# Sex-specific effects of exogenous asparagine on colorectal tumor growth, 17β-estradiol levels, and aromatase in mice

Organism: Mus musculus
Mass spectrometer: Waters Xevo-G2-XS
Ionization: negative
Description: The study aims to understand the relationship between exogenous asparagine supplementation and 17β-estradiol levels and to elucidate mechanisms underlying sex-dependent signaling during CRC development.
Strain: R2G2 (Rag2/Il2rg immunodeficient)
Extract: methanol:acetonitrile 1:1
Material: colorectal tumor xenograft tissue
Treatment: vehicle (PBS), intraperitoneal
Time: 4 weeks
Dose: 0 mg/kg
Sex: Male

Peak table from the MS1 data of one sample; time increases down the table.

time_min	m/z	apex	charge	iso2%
1.83	806.599	2.2e3	-	-
1.83	932.570	1.8e3	-	-
1.83	928.595	1.7e3	1	-
1.83	934.580	1.7e3	-	-
1.83	860.564	1.7e3	-	-
1.84	211.034	3.2e3	-	-
1.84	185.043	3.1e3	-	-
1.84	859.534	1.5e3	-	-
1.84	952.597	1.4e3	-	-
1.84	1000.611	1.1e3	-	-
1.84	179.033	1.1e3	-	-
1.84	978.615	1.0e3	-	-
1.84	1019.601	1.0e3	1	-
1.84	783.517	9.7e2	-	-
1.85	876.573	5.9e3	1	-
1.85	879.591	5.0e3	-	-
1.85	285.096	3.4e3	-	-
1.85	835.565	2.3e3	-	-
1.85	944.583	1.9e3	-	-
1.85	914.610	1.7e3	-	-
1.85	889.580	1.3e3	-	-
1.85	798.536	1.2e3	-	-
1.85	758.581	1.2e3	-	-
1.85	939.573	1.2e3	-	-
1.85	197.079	1.0e3	-	-
1.85	436.280	9.0e2	-	-
1.85	874.562	3.7e3	-	-
1.85	908.563	3.4e3	1	-
1.85	940.603	1.7e3	1	-
1.85	315.194	1.1e3	-	-
1.85	206.018	9.0e2	-	-
1.86	811.565	5.5e3	-	-
1.86	883.534	2.4e3	-	-
1.86	282.251	2.3e3	-	-
1.86	911.576	2.3e3	-	-
1.86	217.002	2.2e3	-	-
1.86	164.025	1.8e3	-	-
1.86	950.588	1.8e3	1	-
1.86	886.681	1.4e3	-	-
1.86	996.609	1.2e3	-	-
